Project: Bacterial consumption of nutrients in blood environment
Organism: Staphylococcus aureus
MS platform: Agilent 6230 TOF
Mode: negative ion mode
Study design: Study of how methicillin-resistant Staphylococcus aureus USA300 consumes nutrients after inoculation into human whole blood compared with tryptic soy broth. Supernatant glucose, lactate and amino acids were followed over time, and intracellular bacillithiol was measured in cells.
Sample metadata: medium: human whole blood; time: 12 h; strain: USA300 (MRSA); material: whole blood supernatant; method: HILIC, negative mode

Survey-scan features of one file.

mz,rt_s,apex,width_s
893.799,439,6.1e3,51
960.781,440,1.5e4,48
832.789,440,7.7e3,37
1021.639,441,9.9e3,6
748.828,441,9.6e3,48
884.803,441,8.3e3,49
401.917,441,6.0e3,44
824.806,442,2.9e4,48
680.842,442,9.7e3,46
934.777,442,9.3e3,46
689.836,442,9.2e3,44
968.765,442,6.2e3,37
1104.741,442,6.1e3,50
892.794,444,2.1e4,48
1180.720,444,8.5e3,46
1154.716,444,6.4e3,40
798.803,445,1.0e4,58
866.790,445,9.8e3,53
926.784,445,8.1e3,38
722.822,446,9.5e3,32
950.752,446,7.0e3,54
1172.727,446,6.6e3,45
1021.622,447,9.0e3,12
1002.765,447,7.7e3,49
976.755,449,1.3e4,39
858.794,449,8.7e3,40
757.823,449,8.6e3,50
842.799,449,8.0e3,16
758.821,449,7.1e3,35
470.896,449,6.9e3,60
1086.730,449,6.0e3,39
790.805,450,9.5e3,37
638.845,450,6.8e3,6
1078.728,451,6.3e3,37
826.811,451,5.8e3,38
1044.742,452,1.1e4,44
1112.730,452,8.9e3,40
690.835,452,7.6e3,39
402.908,452,6.5e3,75
654.835,452,6.2e3,17
198.946,452,6.0e3,25
908.768,455,1.9e4,39
622.845,455,8.8e3,147
696.809,455,8.4e3,138
1196.691,455,7.7e3,35
774.809,455,7.6e3,10
900.776,455,6.8e3,39
713.472,455,6.3e3,18
1018.740,455,6.0e3,32
984.734,455,5.8e3,36
840.780,456,2.4e4,136
791.487,456,1.7e4,17
706.825,456,7.7e3,5
1052.719,456,7.2e3,18
994.735,456,6.4e3,23
1010.744,457,6.8e3,30
1120.709,458,7.7e3,138
926.754,458,6.2e3,11
1060.714,459,9.8e3,120
1128.699,459,8.0e3,131
764.801,459,8.0e3,38
993.731,459,6.1e3,121
738.796,460,7.3e3,11
858.770,460,7.0e3,4
1094.691,460,6.5e3,108
1162.679,460,5.8e3,10
1026.713,461,7.8e3,12
992.728,462,1.2e4,122
706.809,462,1.0e4,132
486.870,462,8.5e3,163
874.765,462,7.5e3,28
1035.736,463,8.2e3,7
790.779,465,9.3e3,6
638.822,466,1.1e4,105
1076.691,466,8.7e3,87
720.779,469,2.8e4,77
940.708,469,1.6e4,50
830.752,469,8.9e3,115
712.785,469,7.7e3,54
1160.655,470,7.7e3,78
856.754,471,2.3e4,97
1110.673,471,6.0e3,16
652.792,472,2.6e4,66
942.724,472,7.8e3,64
301.059,472,7.0e3,10
1042.682,472,7.0e3,53
181.978,472,6.7e3,7
1119.708,472,6.6e3,181
1194.635,472,6.1e3,35
1040.658,472,6.0e3,44
752.731,473,7.6e3,46
502.843,474,8.8e3,79
418.882,474,7.9e3,125
296.882,474,7.7e3,18
705.810,475,8.9e3,129
796.745,475,6.4e3,72
736.754,476,1.6e4,54
956.692,476,1.1e4,46
789.771,476,7.9e3,91
654.807,477,9.3e3,71
600.780,477,7.7e3,42
906.705,477,5.8e3,6
568.830,478,3.2e4,94
584.804,478,2.0e4,55
1008.703,478,1.2e4,84
806.763,478,9.5e3,79
721.785,478,7.8e3,71
686.780,478,6.0e3,51
914.718,478,5.9e3,115
906.712,478,5.9e3,54
838.724,478,5.8e3,18
432.856,479,2.3e4,70
804.741,479,2.1e4,58
872.728,479,1.8e4,65
448.830,479,8.1e3,48
754.765,479,8.0e3,49
670.797,479,7.7e3,61
434.855,479,7.3e3,69
518.818,479,6.3e3,50
1178.654,479,6.2e3,67
904.684,479,5.9e3,20
364.869,480,1.6e4,57
570.832,481,1.0e4,107
668.767,482,1.3e4,49
888.704,482,1.2e4,53
722.788,482,1.2e4,58
788.767,483,2.7e4,87
516.817,483,1.3e4,49
820.717,483,1.0e4,41
958.715,483,7.7e3,67
1176.638,483,6.1e3,60
898.738,484,8.0e3,90
857.758,484,7.7e3,116
146.975,484,6.9e3,10
972.673,484,6.4e3,42
790.777,485,9.9e3,96
822.746,485,8.1e3,69
586.808,485,7.6e3,59
864.731,485,6.5e3,59
974.696,485,5.9e3,50
1092.667,486,8.9e3,66
1010.718,486,6.0e3,102
1024.679,487,1.1e4,61
1000.707,488,6.4e3,76
500.843,489,2.8e4,81
890.729,489,8.3e3,69
728.765,489,6.4e3,19
138.020,489,6.0e3,9
932.721,489,5.9e3,80
755.771,489,5.8e3,37
925.744,490,6.5e3,120
198.944,491,8.8e3,78
296.881,491,7.0e3,25
778.746,492,6.4e3,90
1038.000,494,7.3e3,9
1144.676,495,7.6e3,94
1026.703,497,7.5e3,102
1022.688,498,8.0e3,31
1050.688,498,6.0e3,59
1021.626,499,1.0e4,28
111.864,499,7.3e3,11
892.779,499,7.0e3,34
90.128,499,6.2e3,10
780.772,500,7.5e3,85
704.805,502,3.3e4,129
772.793,503,2.8e4,137
874.743,503,8.9e3,64
858.761,503,8.4e3,76
1102.691,504,6.2e3,53
112.038,505,8.0e3,18
738.783,506,8.9e3,82
554.857,506,8.4e3,141
1118.674,507,6.6e3,79
820.726,507,6.1e3,22
940.683,509,1.5e4,22
941.665,510,9.5e3,24
848.757,510,7.3e3,122
1035.693,510,6.8e3,13
773.797,512,8.3e3,139
402.909,512,6.1e3,30
939.636,513,1.9e4,29
722.803,513,8.4e3,27
334.922,514,7.2e3,68
916.742,514,6.2e3,126
1038.002,516,7.5e3,33
924.742,517,1.6e4,120
266.933,517,7.5e3,81
841.783,517,6.9e3,143
237.085,519,7.0e3,34
774.795,520,8.0e3,126
748.813,521,5.8e3,12
1078.704,521,5.8e3,30
926.746,523,6.8e3,85
553.863,523,6.0e3,149
339.227,525,7.3e3,38
485.876,525,6.0e3,141
882.763,526,9.2e3,138
764.790,527,8.9e3,91
1024.694,527,6.0e3,10
942.738,528,6.5e3,51
757.820,529,7.1e3,73
1021.617,530,9.7e3,10
874.761,530,7.3e3,29
940.690,531,1.1e4,29
842.781,531,7.5e3,127
748.812,532,7.3e3,24
654.822,533,7.3e3,37
111.858,533,6.8e3,11
960.771,534,8.0e3,64
790.793,534,7.5e3,9
984.727,534,7.0e3,83
1112.718,534,6.0e3,58
538.884,534,5.8e3,91
892.791,535,1.1e4,65
1018.732,536,6.0e3,29
814.776,537,9.8e3,142
182.986,537,8.5e3,32
722.808,538,7.6e3,25
782.824,538,6.8e3,35
90.127,539,7.3e3,10
362.941,539,6.6e3,54
758.819,539,6.4e3,63
136.986,540,1.1e4,40
689.835,541,7.0e3,83
950.747,541,6.3e3,40
302.001,541,6.3e3,45
469.902,542,6.0e3,80
1038.013,543,7.9e3,15
333.937,543,6.0e3,14
934.768,543,5.9e3,60
825.801,543,5.8e3,47
452.921,544,2.5e4,59
672.857,544,2.4e4,66
1044.736,544,8.7e3,61
621.849,544,8.0e3,85
900.761,544,6.3e3,55
442.894,544,5.8e3,56
588.896,545,1.4e4,53
1021.633,545,1.1e4,19
646.853,545,8.8e3,60
832.775,545,7.3e3,78
578.869,546,6.3e3,60
680.827,546,6.2e3,15
740.843,547,1.6e4,59
662.828,547,1.2e4,83
866.786,547,8.0e3,67
876.810,547,6.2e3,49
594.842,548,1.0e4,64
182.985,548,9.2e3,12
738.793,548,6.6e3,13
808.828,550,1.0e4,66
714.839,550,8.8e3,55
1022.705,550,8.1e3,22
250.965,550,6.0e3,47
816.789,551,6.8e3,46
401.915,552,6.1e3,23
333.933,552,6.0e3,8
526.855,553,8.8e3,62
730.815,555,1.2e4,74
678.802,556,1.2e4,123
748.800,556,6.4e3,17
1022.718,557,7.1e3,8
218.933,558,2.9e4,62
746.789,558,1.2e4,128
762.765,558,9.2e3,157
90.124,558,8.6e3,10
220.937,558,8.1e3,37
176.843,558,7.1e3,20
306.918,558,6.9e3,74
1021.611,559,1.1e4,8
216.933,561,3.3e4,61
136.988,562,1.2e4,16
301.066,562,1.2e4,18
458.868,562,7.9e3,71
898.742,562,6.5e3,23
940.701,563,7.9e3,20
738.783,564,6.4e3,18
628.805,564,5.8e3,28
390.881,565,8.4e3,52
722.794,565,6.4e3,21
514.892,565,5.9e3,402
266.933,566,9.2e3,56
1024.691,566,6.6e3,39
1038.000,567,8.7e3,48
790.768,568,7.3e3,58
874.728,568,6.4e3,103
638.818,569,8.0e3,116
940.712,570,6.8e3,8
212.960,571,1.9e4,25
253.094,571,1.3e4,31
332.989,571,1.2e4,21
331.002,571,1.1e4,35
298.151,572,1.3e4,43
207.086,572,8.5e3,25
632.880,573,1.0e4,14
800.801,573,8.0e3,14
684.892,573,7.0e3,14
650.861,573,6.2e3,113
366.138,574,2.3e4,35
328.985,574,1.5e4,13
198.010,574,1.1e4,45
396.973,574,1.1e4,13
548.920,574,9.8e3,12
496.909,574,8.3e3,11
480.132,574,7.7e3,12
852.811,574,7.5e3,13
260.997,575,2.6e4,12
344.960,575,1.3e4,12
480.933,575,1.2e4,14
351.090,575,1.2e4,22
700.866,575,1.1e4,10
564.894,575,1.1e4,13
784.828,575,1.0e4,13
496.906,575,9.5e3,15
57.976,575,9.4e3,197
716.841,575,9.2e3,15
144.922,575,9.1e3,102
616.908,575,8.1e3,12
428.921,575,7.7e3,14
464.959,575,7.6e3,12
648.853,575,7.4e3,17
868.793,575,6.6e3,4
936.773,575,6.4e3,12
412.946,576,1.4e4,12
223.077,576,1.3e4,27
732.813,576,6.7e3,18
498.914,576,6.5e3,171
580.869,576,6.3e3,14
297.150,577,9.0e3,44
296.979,577,7.6e3,27
786.826,577,6.4e3,9
816.778,577,6.3e3,27
693.438,577,5.9e3,35
280.111,578,2.2e4,39
276.973,578,9.6e3,10
251.098,578,6.5e3,5
250.131,578,6.3e3,7
722.780,579,7.5e3,113
554.858,579,6.5e3,32
338.872,579,5.9e3,7
204.093,579,5.8e3,7
234.101,580,1.2e4,36
1021.627,580,1.0e4,7
418.883,580,6.6e3,30
154.974,581,1.1e4,21
570.832,582,8.2e3,59
193.082,582,7.3e3,38
888.716,582,7.1e3,30
312.169,582,6.4e3,12
334.925,582,5.8e3,25
933.603,583,6.7e3,17
250.128,583,6.1e3,8
220.947,584,7.1e3,10
269.087,585,1.5e4,37
806.741,585,6.6e3,80
1018.663,586,8.0e3,23
956.693,586,6.7e3,86
752.739,586,6.5e3,8
746.785,587,6.1e3,15
949.671,588,1.7e4,21
804.741,588,1.3e4,71
939.639,588,1.3e4,31
940.673,588,9.3e3,14
710.754,588,8.7e3,103
806.759,588,7.1e3,35
796.720,588,6.4e3,8
696.778,588,5.8e3,40
1017.659,589,1.2e4,23
888.700,589,9.4e3,65
111.854,589,8.2e3,7
864.707,589,5.8e3,26
220.943,590,9.3e3,13
1024.672,590,6.2e3,37
780.745,590,5.9e3,17
950.677,592,1.1e4,23
154.977,594,1.3e4,10
182.987,595,1.0e4,62
250.124,595,9.4e3,13
586.806,596,7.7e3,76
362.939,596,5.9e3,45
242.020,597,6.6e3,46
434.856,598,8.9e3,75
340.231,598,7.4e3,85
972.666,598,6.4e3,34
810.699,599,6.1e3,20
684.745,601,9.1e3,63
794.718,601,7.6e3,29
432.856,602,2.5e4,77
736.754,602,1.5e4,72
658.744,602,7.7e3,66
282.908,602,7.2e3,64
576.778,602,6.1e3,84
130.959,603,1.7e4,134
904.679,603,7.5e3,60
822.719,603,6.7e3,65
728.734,603,6.4e3,70
312.173,603,6.3e3,12
159.062,603,6.1e3,36
600.780,604,1.2e4,66
220.942,604,9.7e3,11
